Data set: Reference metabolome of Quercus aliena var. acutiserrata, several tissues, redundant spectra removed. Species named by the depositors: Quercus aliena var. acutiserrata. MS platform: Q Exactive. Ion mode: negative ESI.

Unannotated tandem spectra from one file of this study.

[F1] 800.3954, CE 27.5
mz,intensity
61.988,100

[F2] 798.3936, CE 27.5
mz,intensity
61.988,100

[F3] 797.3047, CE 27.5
mz,intensity
345.134,100
357.134,31
330.111,24
150.032,21
195.066,20
165.056,17
327.088,13
61.988,12
165.020,12
311.092,12
346.138,10
180.043,8
315.087,8
256.038,8
225.077,8
375.145,7
601.229,7
553.207,7
297.077,6
212.048,6
149.025,5
271.098,5

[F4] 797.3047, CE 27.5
mz,intensity
345.134,100
357.134,31
330.111,24
150.032,21
195.066,20
165.056,17
327.088,13
61.988,12
165.020,12
311.092,12
346.138,10
180.043,8
315.087,8
256.038,8
225.077,8
375.145,7
601.229,7
553.207,7
297.077,6
212.048,6
149.025,5
271.098,5

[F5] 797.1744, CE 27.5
mz,intensity
301.035,100
300.027,62
271.025,53
61.988,38
151.004,32
651.136,23
255.030,20
797.175,19
178.999,15
145.030,14
88.988,13
299.020,12
107.014,10
243.030,10
302.039,9
121.030,8
272.029,7
652.138,6
117.035,6
65.003,5
227.036,5
119.051,4

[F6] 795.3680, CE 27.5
mz,intensity
88.988,100
60.993,17
89.024,4
61.988,4

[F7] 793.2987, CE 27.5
mz,intensity
116.929,100
99.926,10
117.020,6
117.929,6
73.030,3

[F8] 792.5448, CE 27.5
mz,intensity
487.343,100
488.346,15
469.332,10
425.343,4

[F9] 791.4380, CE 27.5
mz,intensity
61.988,100
277.216,30
209.118,26
145.030,21
791.440,19
80.965,16
617.385,10
63.993,8
78.959,8
117.035,6
79.958,5
227.128,5
71.014,4
228.816,4
253.094,4
81.106,4
618.393,4
311.310,4
225.780,4
287.914,4
377.070,3

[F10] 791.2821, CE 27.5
mz,intensity
116.929,100
99.926,9
117.019,6
117.929,6
73.029,3

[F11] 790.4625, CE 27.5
mz,intensity
61.988,100
80.965,4

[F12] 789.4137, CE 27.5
mz,intensity
80.965,100
789.412,94
61.988,90
225.007,28
94.981,23
164.986,17
79.957,15
71.014,10
78.986,9
152.986,7
134.976,7
148.992,7
122.976,5
125.025,5
106.981,4
206.997,4
101.024,4
509.170,4
85.030,4
87.009,4

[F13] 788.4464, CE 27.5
mz,intensity
61.988,100
80.965,4

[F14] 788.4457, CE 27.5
mz,intensity
61.988,100

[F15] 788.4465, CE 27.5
mz,intensity
61.988,100

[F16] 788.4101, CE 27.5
mz,intensity
61.988,100

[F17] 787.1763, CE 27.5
mz,intensity
316.022,100
625.121,86
317.029,43
271.025,35
479.083,24
287.020,21
626.125,16
151.004,14
178.999,12
137.025,6
270.017,6
259.025,5
214.027,5
242.022,4
787.175,4
107.014,4
169.015,3
641.138,3
315.016,3

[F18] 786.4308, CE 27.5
mz,intensity
61.988,100

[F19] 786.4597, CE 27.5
mz,intensity
277.217,100
712.421,59
61.988,39
209.118,28
78.959,23
713.425,16
59.014,15
278.220,9
726.437,6
168.043,6
241.145,5
227.129,4

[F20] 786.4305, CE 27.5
mz,intensity
61.988,100

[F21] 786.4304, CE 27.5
mz,intensity
61.988,100

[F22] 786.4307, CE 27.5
mz,intensity
61.988,100

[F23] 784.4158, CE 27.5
mz,intensity
61.988,100
784.426,7
80.965,5

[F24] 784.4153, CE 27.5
mz,intensity
61.988,100

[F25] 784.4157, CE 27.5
mz,intensity
61.988,100
784.426,5
80.965,4

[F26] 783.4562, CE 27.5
mz,intensity
211.134,100
293.212,59
61.988,16
253.093,15
447.224,10
209.118,9
59.014,9
294.215,6
183.139,6
212.137,6
277.217,6
195.139,5
275.202,5
71.014,4
223.134,4
235.083,4

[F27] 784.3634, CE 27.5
mz,intensity
61.988,100

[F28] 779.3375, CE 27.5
mz,intensity
88.988,100
60.993,16
61.988,7

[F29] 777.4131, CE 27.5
mz,intensity
777.414,100
80.965,67
225.007,21
94.981,14
79.957,12
164.987,11
71.014,8
78.959,7
255.233,7
152.986,6
148.992,6
134.976,5
78.986,5
122.976,5
241.012,4
106.981,3
223.134,3
125.025,3
206.997,3
87.009,3
85.030,2
97.030,2

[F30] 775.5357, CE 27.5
mz,intensity
61.988,100

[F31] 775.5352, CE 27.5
mz,intensity
61.988,100

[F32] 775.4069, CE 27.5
mz,intensity
293.212,100
209.118,76
775.408,50
253.093,24
227.129,21
61.988,13
294.216,12
529.300,9
171.103,8
78.959,7
210.121,6
275.202,5
445.208,4
71.014,4
195.139,4
59.014,3

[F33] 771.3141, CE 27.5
mz,intensity
96.960,100
96.969,15
78.959,9
61.988,5
79.957,3

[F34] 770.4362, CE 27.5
mz,intensity
61.988,100

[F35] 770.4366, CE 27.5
mz,intensity
61.988,100

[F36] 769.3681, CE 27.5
mz,intensity
88.988,100
61.988,26
60.993,15

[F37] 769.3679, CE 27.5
mz,intensity
88.988,100
61.988,22
60.993,15

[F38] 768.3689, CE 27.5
mz,intensity
61.988,100

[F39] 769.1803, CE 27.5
mz,intensity
61.988,100
315.051,85
145.030,62
300.028,39
453.119,26
271.025,18
117.035,15
80.965,13
163.040,10
255.030,10
769.179,10
119.050,9
316.054,8
243.029,8
357.134,7
151.004,6
299.020,6
285.040,6
94.981,5
623.142,5
83.014,4
71.014,4

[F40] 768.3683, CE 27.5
mz,intensity
61.988,100
673.346,23
209.118,18
183.139,11
674.350,4
705.372,4

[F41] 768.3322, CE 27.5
mz,intensity
61.988,100
96.960,8

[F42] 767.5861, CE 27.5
mz,intensity
471.348,100
295.228,48
472.351,16
277.217,10
171.103,8
296.232,4

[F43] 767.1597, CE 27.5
mz,intensity
301.035,100
477.067,69
151.004,29
178.999,15
478.071,9
96.960,9
302.039,9
107.014,7
121.030,7
289.039,6
163.004,4
109.030,4
255.030,4
71.014,4
65.003,4
245.045,4

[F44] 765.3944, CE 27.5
mz,intensity
209.118,100
227.129,14
61.988,9
210.122,7
253.093,5
83.050,4
445.208,4

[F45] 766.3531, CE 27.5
mz,intensity
61.988,100

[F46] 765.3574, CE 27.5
mz,intensity
88.988,100
60.993,17
89.024,14

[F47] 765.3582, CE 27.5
mz,intensity
88.988,100
60.993,17
89.024,11

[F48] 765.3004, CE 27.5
mz,intensity
343.140,100
328.116,30
765.300,21
182.059,18
151.040,16
197.082,15
165.056,12
183.066,11
211.061,10
59.014,10
150.032,10
225.077,8
344.144,8
138.032,7
164.048,7
137.025,7
195.066,7
359.135,6
209.082,5
180.043,4
61.988,3
71.014,3

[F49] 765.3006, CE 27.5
mz,intensity
343.140,100
328.117,29
765.299,24
182.058,18
151.040,16
197.082,15
165.056,12
150.032,11
59.014,10
344.144,10
211.061,10
183.066,10
225.077,8
164.048,7
195.066,7
138.033,7
209.082,6
359.135,6
137.024,6
61.988,5
71.014,5
180.043,4

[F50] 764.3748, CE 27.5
mz,intensity
61.988,100
88.988,6

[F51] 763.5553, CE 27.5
mz,intensity
471.348,100
472.352,18
291.197,16
61.988,3

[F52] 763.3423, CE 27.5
mz,intensity
88.988,100
60.993,17

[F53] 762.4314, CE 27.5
mz,intensity
61.988,100

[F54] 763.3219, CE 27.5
mz,intensity
343.140,100
328.116,24
151.040,12
344.144,10
211.061,9
183.066,9
59.013,6
138.033,6
164.048,5
182.059,5
197.082,3
165.056,3

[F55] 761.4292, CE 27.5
mz,intensity
279.233,100
61.988,84
209.118,60
761.428,35
227.130,22
80.965,15
277.217,15
723.431,12
235.083,11
280.236,9
253.218,8
253.092,7
211.135,6
255.233,6
516.323,6
183.140,6
411.053,5
71.014,5
225.007,5
725.430,5
115.910,4

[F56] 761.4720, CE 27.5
mz,intensity
255.233,100
209.118,58
227.129,9
256.236,8
235.082,7
253.093,7
210.122,4

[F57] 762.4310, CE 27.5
mz,intensity
61.988,100
80.965,9

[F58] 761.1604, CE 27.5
mz,intensity
599.105,100
285.040,66
169.014,59
125.025,39
313.056,34
600.108,18
255.030,17
761.157,16
284.033,15
227.035,12
151.004,8
123.009,7
107.014,6
357.119,6
286.044,6
447.093,5
71.014,4
211.024,4
137.025,4

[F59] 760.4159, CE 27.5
mz,intensity
61.988,100

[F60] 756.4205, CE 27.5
mz,intensity
61.988,100
